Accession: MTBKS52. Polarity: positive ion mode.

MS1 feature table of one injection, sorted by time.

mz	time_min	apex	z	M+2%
128.958	12.41	1.6e1	-	-
187.972	12.41	1.2e1	-	-
112.965	12.41	8.1e0	-	-
112.847	12.41	2.6e0	-	-
100.020	12.41	1.4e1	-	-
201.013	12.41	9.4e0	-	-
130.967	12.42	2.1e1	-	-
115.967	12.42	1.4e1	-	-
415.299	12.42	1.3e1	-	-
561.399	12.43	9.1e0	-	-
165.988	12.45	2.6e1	-	-
159.964	12.45	1.2e1	-	-
172.986	12.46	1.4e1	-	-
180.973	12.46	8.6e0	-	-
101.069	12.46	2.4e1	-	-
174.966	12.46	8.1e0	-	-
139.988	12.49	5.2e1	-	-
100.012	12.49	1.6e1	-	-
172.971	12.49	1.1e1	-	-
140.994	12.50	3.6e1	-	-
286.907	12.52	1.1e1	-	-
279.181	12.52	8.1e0	-	-
196.005	12.53	3.2e1	-	-
108.023	12.53	1.2e1	-	-
112.518	12.56	4.4e1	-	-
149.019	12.56	7.1e0	-	-
113.020	12.57	3.9e1	-	-
154.992	12.57	3.2e1	-	-
473.319	12.57	1.8e1	-	-
139.026	12.58	1.0e1	-	-
188.971	12.58	1.0e1	-	-
138.981	12.58	9.1e0	-	-
186.974	12.60	8.8e1	-	-
284.910	12.60	1.9e1	-	-
125.962	12.60	1.5e1	-	-
140.955	12.61	2.8e1	-	-
141.964	12.62	6.7e1	-	-
113.963	12.62	2.4e1	-	-
112.522	12.62	4.0e1	-	-
110.531	12.62	1.3e1	-	-
114.017	12.62	1.1e1	-	-
144.997	12.63	1.6e1	-	-
159.959	12.64	8.8e0	-	-
223.997	12.65	7.7e1	-	-
100.012	12.67	1.9e1	-	-
102.090	12.67	7.1e0	-	-
241.881	12.68	2.4e1	-	-
155.969	12.68	1.2e1	-	-
195.992	12.68	3.1e1	-	-
109.522	12.69	6.1e0	-	-
128.949	12.70	1.5e1	-	-
172.975	12.70	1.2e1	-	-
111.522	12.72	6.7e1	-	-
139.991	12.73	4.9e1	-	-
125.988	12.74	1.1e1	-	-
223.993	12.75	9.6e1	-	-
145.960	12.78	2.6e1	-	-
113.020	12.79	4.1e1	-	-
144.988	12.79	1.5e1	-	-
139.012	12.79	9.0e0	-	-
200.991	12.79	8.0e0	-	-
159.994	12.80	7.9e0	-	-
110.524	12.81	1.0e1	-	-
100.511	12.83	6.1e1	-	-
429.324	12.84	3.4e1	-	-
141.967	12.85	7.3e1	-	-
101.075	12.85	3.7e1	-	-
138.996	12.85	6.1e0	-	-
155.986	12.86	1.1e1	-	-
112.523	12.87	4.0e1	-	-
183.980	12.87	2.0e1	-	-
145.958	12.88	3.6e1	-	-
243.883	12.88	1.9e1	-	-
154.975	12.89	7.0e1	-	-
153.959	12.89	1.9e1	-	-
114.019	12.89	1.3e1	-	-
109.020	12.90	5.1e0	-	-
158.964	12.91	7.1e1	-	-
126.970	12.91	1.7e1	-	-
157.994	12.91	8.3e0	-	-
140.993	12.92	4.5e1	-	-
115.972	12.92	9.1e0	-	-
146.978	12.93	8.1e0	-	-
536.504	12.94	7.1e0	-	-
580.553	12.95	4.1e0	-	-
100.015	12.96	1.4e1	-	-
130.012	12.96	7.1e0	-	-
139.031	12.97	1.3e1	-	-
125.960	12.98	1.4e1	-	-
108.024	12.99	1.4e1	-	-
272.901	12.99	1.0e1	-	-
109.023	13.00	8.4e0	-	-
113.019	13.01	4.4e1	-	-
102.028	13.01	1.4e1	-	-
531.375	13.01	1.1e1	-	-
195.998	13.01	3.5e1	-	-
242.885	13.01	8.1e0	-	-
113.513	13.02	6.1e0	-	-
284.912	13.03	2.7e1	-	-
178.999	13.04	1.4e1	-	-
101.509	13.04	6.9e0	-	-
141.990	13.05	2.7e1	-	-
130.974	13.05	1.4e1	-	-
141.963	13.06	5.2e1	-	-
110.018	13.07	5.4e1	-	-
313.911	13.08	1.8e1	-	-
100.010	13.09	1.6e1	-	-
101.007	13.09	9.1e0	-	-
101.015	13.10	1.0e1	-	-
658.624	13.12	6.1e0	-	-
186.980	13.12	8.8e1	-	-
112.520	13.13	5.1e1	-	-
241.884	13.13	2.9e1	-	-
113.965	13.13	2.5e1	-	-
119.020	13.13	7.1e0	-	-
110.021	13.14	6.1e1	-	-
155.984	13.14	1.4e1	-	-
101.504	13.14	1.3e1	-	-
113.018	13.15	4.8e1	-	-
145.955	13.15	2.9e1	-	-
137.974	13.15	1.1e1	-	-
223.997	13.16	1.0e2	-	-
100.014	13.16	2.1e1	-	-
183.956	13.16	1.7e1	-	-
111.523	13.17	7.2e1	-	-
101.070	13.17	3.5e1	-	-
240.901	13.17	4.1e0	-	-
140.956	13.18	3.0e1	-	-
424.385	13.18	7.1e0	-	-
100.511	13.19	6.2e1	-	-
113.021	13.19	4.6e1	-	-
124.971	13.20	9.8e0	-	-
143.966	13.21	6.7e1	-	-
165.985	13.21	4.6e1	-	-
137.975	13.22	1.6e1	-	-
130.012	13.22	1.0e1	-	-
172.961	13.22	7.4e0	-	-
108.024	13.23	1.6e1	-	-
552.523	13.23	1.0e1	-	-
158.974	13.24	6.0e1	-	-
101.006	13.24	1.0e1	-	-
138.973	13.24	1.0e1	-	-
188.979	13.25	1.3e1	-	-
155.972	13.25	1.1e1	-	-
145.966	13.26	3.0e1	-	-
112.519	13.27	5.2e1	-	-
254.936	13.27	4.1e0	-	-
389.849	13.28	8.1e0	-	-
143.963	13.28	6.6e1	-	-
101.075	13.28	3.7e1	-	-
113.962	13.28	1.6e1	-	-
562.532	13.28	1.1e1	-	-
196.990	13.28	6.1e0	-	-
102.029	13.29	1.2e1	-	-
243.878	13.31	2.8e1	-	-
137.969	13.31	1.2e1	-	-
582.570	13.31	6.5e0	-	-
111.524	13.32	9.5e1	-	-
245.886	13.33	1.1e1	-	-
128.948	13.33	7.1e0	-	-
143.964	13.34	7.8e1	-	-
180.975	13.34	9.9e0	-	-
101.512	13.34	1.1e1	-	-
108.961	13.34	6.1e0	-	-
186.982	13.39	8.3e1	-	-
101.072	13.39	3.8e1	-	-
144.984	13.39	2.1e1	-	-
188.969	13.39	1.2e1	-	-
100.513	13.40	6.2e1	-	-
125.964	13.40	1.7e1	-	-
450.395	13.40	1.4e1	-	-
590.613	13.41	9.1e0	-	-
165.987	13.43	2.9e1	-	-
130.968	13.43	1.0e1	-	-
576.630	13.43	6.1e0	-	-
110.021	13.44	5.4e1	-	-
608.598	13.44	1.1e1	-	-
101.014	13.44	8.1e0	-	-
129.044	13.45	6.1e0	-	-
100.016	13.45	1.4e1	-	-
102.510	13.45	1.0e1	-	-
399.277	13.47	5.1e0	-	-
195.989	13.49	3.1e1	-	-
140.951	13.49	2.2e1	-	-
241.884	13.50	2.3e1	-	-
111.524	13.51	7.3e1	-	-
113.517	13.51	6.1e0	-	-
186.979	13.52	9.0e1	-	-
158.962	13.52	5.3e1	-	-
142.998	13.52	2.7e1	-	-
139.993	13.53	6.0e1	-	-
112.517	13.53	4.7e1	-	-
596.623	13.54	8.3e0	-	-
137.962	13.55	1.1e1	-	-
221.992	13.55	6.1e0	-	-
313.887	13.56	1.1e1	-	-
145.984	13.56	1.5e1	-	-
156.986	13.56	1.1e1	-	-
101.510	13.56	9.8e0	-	-
464.406	13.56	8.1e0	-	-
